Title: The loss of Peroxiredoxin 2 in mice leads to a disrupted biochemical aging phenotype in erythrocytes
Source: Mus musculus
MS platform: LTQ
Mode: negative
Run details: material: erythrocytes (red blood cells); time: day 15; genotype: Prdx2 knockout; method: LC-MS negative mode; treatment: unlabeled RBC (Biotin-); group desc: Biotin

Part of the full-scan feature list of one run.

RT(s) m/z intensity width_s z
120 156.4 3.2e3 8 -
120 205.1 1.0e4 2 -
120 363.0 1.6e3 3 -
121 132.2 4.0e3 9 -
121 372.7 1.5e3 13 -
121 286.7 1.3e3 4 -
122 366.4 1.4e3 4 -
122 247.0 1.3e3 9 -
123 443.1 1.0e4 4 1
123 427.1 2.6e3 2 1
123 465.0 1.6e3 6 -
123 202.3 1.4e3 10 -
124 330.8 1.6e3 4 -
124 402.0 1.5e3 3 -
125 758.2 2.3e3 2 1
125 251.0 1.8e3 9 -
125 228.4 4.1e3 5 -
126 222.1 1.9e3 4 -
126 266.3 1.5e3 3 -
126 485.2 1.9e3 3 -
127 258.9 1.5e3 6 -
127 326.7 1.3e3 3 -
128 648.9 1.6e3 5 -
128 315.1 1.4e3 5 -
128 439.3 9.8e3 3 1
128 292.0 5.9e3 4 -
128 647.6 4.4e3 3 1
128 455.2 3.1e3 3 -
128 270.2 2.1e3 6 -
128 373.3 2.0e3 6 1
128 835.7 1.7e3 2 -
128 312.5 1.6e3 12 -
128 224.2 1.5e3 6 -
128 327.1 1.5e3 3 -
128 649.9 1.5e3 2 -
128 834.0 1.4e3 3 -
128 462.2 1.3e3 3 -
128 666.0 1.3e3 3 -
128 286.3 1.3e3 4 -
129 252.3 3.3e3 3 -
129 316.6 2.9e3 12 -
129 627.9 2.7e3 2 1
129 298.4 1.9e3 2 -
129 287.9 1.8e3 2 -
129 246.1 1.5e3 9 -
129 834.6 1.4e3 5 -
129 414.3 1.3e3 3 -
129 339.3 1.2e4 2 1
129 415.3 6.2e3 3 -
129 225.1 3.4e3 2 -
129 438.4 2.3e3 4 -
129 244.2 2.3e3 2 -
129 950.5 1.4e3 4 -
130 206.3 3.3e3 4 -
130 268.2 1.4e3 3 -
130 203.1 4.8e3 2 -
130 300.3 1.4e3 3 -
130 230.0 2.0e3 10 -
130 291.3 1.6e3 9 -
132 381.2 1.7e3 3 -
132 250.3 1.5e3 5 -
133 303.3 1.8e3 2 -
133 192.1 3.6e3 2 -
133 328.4 2.6e3 6 -
133 363.4 1.4e3 5 -
134 784.2 4.7e3 1 -
134 327.0 1.8e3 7 -
134 191.2 3.2e3 2 -
134 329.8 1.4e3 6 -
135 259.0 1.9e3 2 -
135 453.2 1.3e3 4 -
136 314.9 1.3e3 3 -
136 372.7 1.6e3 9 -
136 330.2 1.7e3 3 -
138 274.9 2.1e3 2 -
138 328.9 2.0e3 4 -
139 391.1 2.1e3 2 -
139 295.2 1.8e3 10 -
140 373.2 1.5e3 2 -
140 334.5 1.4e3 11 -
141 197.1 3.1e3 8 -
141 383.2 1.2e4 2 1
141 250.9 2.3e3 4 -
142 156.4 2.7e3 12 -
142 144.3 4.3e3 34 -
142 300.8 2.2e3 3 -
143 339.1 1.4e3 1 -
143 280.4 1.5e3 6 -
143 485.0 1.5e3 5 1
144 330.6 2.1e3 26 -
145 328.9 2.1e3 9 -
146 206.2 3.6e3 2 -
146 238.1 4.7e3 2 -
147 250.2 1.7e3 2 -
147 372.9 1.7e3 2 -
147 312.4 1.7e3 19 -
147 328.4 2.4e3 5 -
147 417.2 2.2e3 2 -
147 216.6 2.0e3 4 -
147 358.2 1.9e3 2 -
148 126.2 9.5e3 2 -
148 334.4 1.8e3 3 -
148 534.4 1.3e3 2 -
149 254.3 1.1e4 7 -
149 272.1 4.6e3 2 1
149 316.6 2.3e3 17 -
149 356.1 1.7e3 2 -
149 314.3 1.3e3 9 -
149 350.6 2.2e3 5 -
150 400.5 1.7e3 3 -
150 216.1 1.5e3 4 -
150 294.7 1.3e3 5 -
150 259.0 1.5e3 8 -
150 338.9 1.4e3 9 -
151 237.1 3.4e3 6 -
152 427.3 1.0e4 2 1
152 618.2 1.7e3 6 -
152 140.2 1.3e3 27 -
153 148.1 6.9e3 2 -
153 250.6 4.0e3 6 -
153 502.4 1.4e3 3 -
154 286.6 1.4e3 3 -
154 357.0 3.0e3 4 -
155 418.2 1.4e3 3 -
156 156.4 3.0e3 5 -
156 475.4 1.3e3 4 -
156 228.3 3.6e3 11 -
156 170.3 3.2e3 3 -
156 302.2 1.3e3 6 -
157 389.1 3.8e3 1 1
157 240.2 2.2e3 3 -
157 372.4 1.9e3 2 -
157 252.7 1.3e3 3 -
158 302.8 1.3e3 2 -
158 194.1 4.5e3 2 -
158 267.1 2.6e3 27 -
158 418.6 1.4e3 5 -
158 439.2 1.3e3 10 -
159 329.0 2.7e3 13 -
159 313.1 2.0e3 10 -
159 286.2 1.6e3 4 -
159 399.0 1.3e3 7 -
160 325.1 1.4e3 10 -
160 120.3 4.0e3 16 -
160 225.2 3.1e3 3 -
160 264.9 1.3e3 5 -
161 471.3 1.1e4 2 1
161 242.4 2.6e3 7 -
161 250.2 2.1e3 12 -
161 160.2 1.8e3 32 -
161 237.1 3.3e3 4 -
161 372.7 2.3e3 31 -
161 285.3 1.7e3 7 -
161 363.1 1.4e3 8 -
161 333.3 1.4e3 3 -
162 187.1 6.5e3 2 -
162 334.6 2.2e3 22 -
162 228.3 5.9e3 4 -
163 301.1 2.2e3 8 -
163 259.8 1.4e3 3 -
163 367.3 2.6e3 5 1
164 249.2 1.8e3 9 -
164 238.2 5.6e3 2 -
164 203.1 4.3e3 6 -
164 460.1 2.8e3 4 -
164 156.4 2.3e3 5 -
164 356.6 1.5e3 9 -
164 303.1 1.5e3 9 -
164 204.2 1.5e3 12 -
165 177.1 6.0e3 2 -
165 258.8 2.2e3 5 -
165 440.4 1.4e3 10 -
165 434.3 1.3e3 13 -
166 228.9 9.4e3 39 -
166 216.9 3.0e3 5 -
166 242.3 2.3e3 8 -
166 280.3 1.4e3 16 -
166 328.0 1.4e3 5 -
166 356.8 1.6e3 9 -
166 333.6 1.4e3 6 -
166 488.8 1.3e3 2 -
166 680.2 1.3e3 3 -
166 566.2 1.3e3 4 -
167 191.1 3.7e3 2 -
167 373.4 1.7e3 4 -
167 326.6 1.9e3 11 -
168 312.6 2.2e3 17 -
168 300.3 1.5e3 4 -
168 482.5 1.3e3 2 -
168 494.2 1.3e3 4 -
168 412.4 1.3e3 5 -
169 515.4 8.8e3 3 1
169 413.3 5.0e3 2 1
169 250.8 3.4e3 17 -
169 420.8 1.3e3 2 1
169 412.0 1.3e3 5 -
170 156.4 2.5e3 3 -
170 350.2 1.6e3 3 -
170 399.9 1.5e3 5 -
171 266.7 2.2e3 4 -
